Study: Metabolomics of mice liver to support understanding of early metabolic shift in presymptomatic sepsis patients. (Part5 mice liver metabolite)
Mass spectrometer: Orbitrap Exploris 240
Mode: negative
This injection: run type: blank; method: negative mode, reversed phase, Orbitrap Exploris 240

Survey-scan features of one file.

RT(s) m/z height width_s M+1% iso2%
516 534.781 5.4e4 71 - -
516 309.153 3.8e4 9 - -
516 458.001 3.2e4 5 - -
516 616.768 3.1e4 5 - -
516 744.784 2.8e4 14 - -
517 146.931 7.2e4 37 - -
517 523.775 5.5e4 37 - -
517 446.161 5.0e4 63 - -
517 233.155 4.7e4 4 - -
517 212.921 4.6e4 28 - -
517 171.886 4.5e4 49 - -
517 474.781 3.9e4 18 - -
517 474.192 3.7e4 11 - -
517 176.949 3.5e4 11 - -
517 191.946 3.0e4 7 - -
517 343.893 3.0e4 17 - -
517 624.708 2.9e4 11 - -
518 271.929 7.4e4 56 - -
518 622.707 5.7e4 14 - -
518 222.901 5.3e4 38 - -
518 251.938 4.5e4 44 - -
518 532.788 2.7e4 5 - -
518 229.862 2.4e4 7 - -
518 466.796 2.3e4 7 - -
518 88.933 4.8e4 20 - -
518 175.910 4.5e4 49 - -
518 390.872 3.6e4 44 - -
518 398.887 3.3e4 36 - -
518 520.910 3.0e4 12 - -
518 130.984 3.0e4 12 - -
518 346.863 3.0e4 7 - -
518 129.933 2.6e4 6 - -
519 102.934 8.0e4 7 - -
519 536.805 5.9e4 18 - -
519 132.923 5.0e4 38 - -
519 171.879 4.6e4 10 - -
519 172.909 4.2e4 55 - -
519 251.914 3.5e4 4 - -
519 306.908 3.3e4 14 - -
519 342.825 3.2e4 13 - -
519 262.858 3.1e4 28 - -
519 227.887 2.7e4 6 - -
519 162.934 2.6e4 4 - -
519 392.868 2.4e4 7 - -
520 245.887 6.9e4 58 - -
520 497.849 5.1e4 47 - -
520 204.018 4.8e4 59 - -
520 402.867 4.4e4 66 - -
520 147.942 3.8e4 8 - -
520 117.000 2.8e4 13 - -
520 195.855 2.5e4 4 - -
520 236.920 2.5e4 15 - -
520 274.960 3.7e4 26 - -
520 186.853 3.3e4 7 - -
520 330.899 3.2e4 7 - -
521 458.161 1.0e5 3 - -
521 448.133 8.4e4 3 - -
521 191.860 7.7e4 58 - -
521 184.856 6.3e4 46 - -
521 511.827 5.2e4 31 - -
521 147.947 4.9e4 29 - -
521 260.917 4.6e4 82 - -
521 397.138 4.2e4 19 - -
521 292.883 3.3e4 17 - -
521 199.851 3.1e4 9 - -
521 223.951 3.1e4 5 - -
521 188.888 2.9e4 9 - -
521 483.792 2.7e4 3 - -
521 248.922 2.6e4 4 - -
521 293.178 2.6e4 11 - -
521 611.718 2.3e4 5 - -
522 738.767 3.9e4 13 - -
522 582.881 3.6e4 6 - -
522 748.723 3.5e4 6 - -
522 119.033 3.4e4 7 - -
522 204.974 3.4e4 5 - -
522 348.839 3.0e4 6 - -
522 608.736 2.9e4 9 - -
522 468.817 2.9e4 5 - -
522 678.796 2.8e4 6 - -
522 440.886 7.0e4 56 - -
522 216.883 6.0e4 17 - -
522 526.851 5.8e4 59 - -
522 660.824 5.1e4 56 - -
522 624.754 3.8e4 11 - -
522 136.984 3.6e4 14 - -
522 414.851 3.4e4 9 - -
522 324.908 3.2e4 12 - -
522 222.841 2.7e4 10 - -
523 219.951 9.3e4 14 - -
523 411.881 5.9e4 77 - -
523 141.913 5.2e4 36 - -
523 522.775 3.1e4 3 - -
523 394.818 2.6e4 3 - -
524 470.838 6.4e4 89 - -
524 548.798 4.8e4 52 - -
524 160.977 4.6e4 35 - -
524 174.926 4.0e4 12 - -
524 178.904 3.9e4 9 - -
524 257.919 3.5e4 5 - -
524 319.889 2.7e4 5 - -
524 259.919 2.3e4 7 - -
524 170.910 6.1e4 54 - -
524 205.014 6.0e4 57 - -
524 339.807 4.5e4 12 - -
524 669.749 4.0e4 15 - -
524 276.896 2.5e4 7 - -
525 446.906 5.7e4 57 - -
525 93.909 5.2e4 41 - -
525 593.796 4.7e4 58 - -
525 327.831 4.4e4 16 - -
525 525.771 3.0e4 7 - -
526 476.830 6.1e4 7 - -
526 207.968 5.9e4 51 - -
526 309.856 4.2e4 4 - -
526 256.921 3.5e4 7 - -
526 328.891 2.4e4 5 - -
527 171.947 5.5e4 11 - -
527 187.098 4.0e4 13 - -
528 687.194 9.9e4 4 - -
528 561.175 9.7e4 5 - -
528 300.920 8.6e4 7 - -
528 470.199 8.0e4 3 - -
528 755.181 7.8e4 5 - -
528 102.933 7.4e4 9 - -
528 611.156 6.4e4 4 - -
528 544.204 6.1e4 5 - -
528 175.942 5.2e4 9 - -
528 152.978 4.4e4 13 - -
528 401.958 4.3e4 5 - -
528 159.887 4.1e4 7 - -
528 417.850 3.6e4 5 - -
528 745.227 3.4e4 4 - -
528 647.205 1.0e5 5 51 -
528 572.147 9.0e4 3 - -
528 677.238 8.5e4 4 - -
528 555.196 7.8e4 3 - -
528 569.307 7.3e4 3 - -
528 495.267 7.0e4 3 - -
528 203.074 6.9e4 5 - -
528 683.181 6.6e4 3 - -
528 695.138 6.4e4 5 - -
528 557.198 6.2e4 3 - -
528 839.137 6.1e4 3 - -
528 509.235 5.9e4 3 - -
528 655.166 5.9e4 3 - -
528 944.518 5.5e4 3 - -
528 353.200 5.2e4 4 - -
528 141.936 4.6e4 7 - -
528 84.991 4.5e4 9 - -
528 248.922 4.3e4 10 - -
528 154.974 3.5e4 7 - -
528 534.176 3.2e4 4 - -
529 793.135 1.1e5 5 - -
529 935.511 1.0e5 3 - -
529 229.937 1.0e5 7 - -
529 469.264 9.8e4 5 - -
529 110.976 9.6e4 5 - -
529 615.194 8.2e4 3 - -
529 185.947 7.8e4 7 - -
529 146.966 7.7e4 24 - -
529 455.313 7.7e4 3 - -
529 683.256 7.4e4 4 - -
529 647.132 7.3e4 3 - -
529 705.168 6.9e4 3 - -
529 131.944 6.3e4 7 - -
529 293.179 6.3e4 5 - -
529 614.187 5.7e4 5 - -
529 349.903 5.5e4 86 - -
529 186.114 5.5e4 9 - -
529 377.892 4.9e4 3 - -
529 305.870 3.6e4 49 - -
529 186.934 3.6e4 28 - -
529 649.131 3.0e4 3 - -
530 396.146 6.7e4 6 - -
530 573.218 6.6e4 5 - -
530 442.166 5.8e4 3 - -
530 439.300 5.7e4 3 - -
530 75.009 4.2e4 20 - -
530 444.878 3.6e4 10 - -
530 190.923 3.4e4 5 - -
530 102.934 7.7e4 12 - -
530 404.954 5.3e4 11 - -
530 191.932 5.2e4 5 - -
530 297.925 4.9e4 16 - -
530 349.867 4.9e4 7 - -
531 377.161 9.1e4 3 - -
531 171.947 5.6e4 2 - -
531 158.939 5.1e4 52 - -
531 155.897 3.9e4 56 - -
531 402.867 3.5e4 9 - -
532 262.858 3.3e4 12 - -
532 669.750 3.1e4 7 - -
533 87.925 4.2e4 30 - -
533 410.812 3.8e4 14 - -
533 305.860 3.1e4 3 - -
533 209.929 2.2e4 5 - -
533 462.878 1.0e5 10 - -
533 294.954 5.6e4 4 - -
533 672.779 4.5e4 5 - -
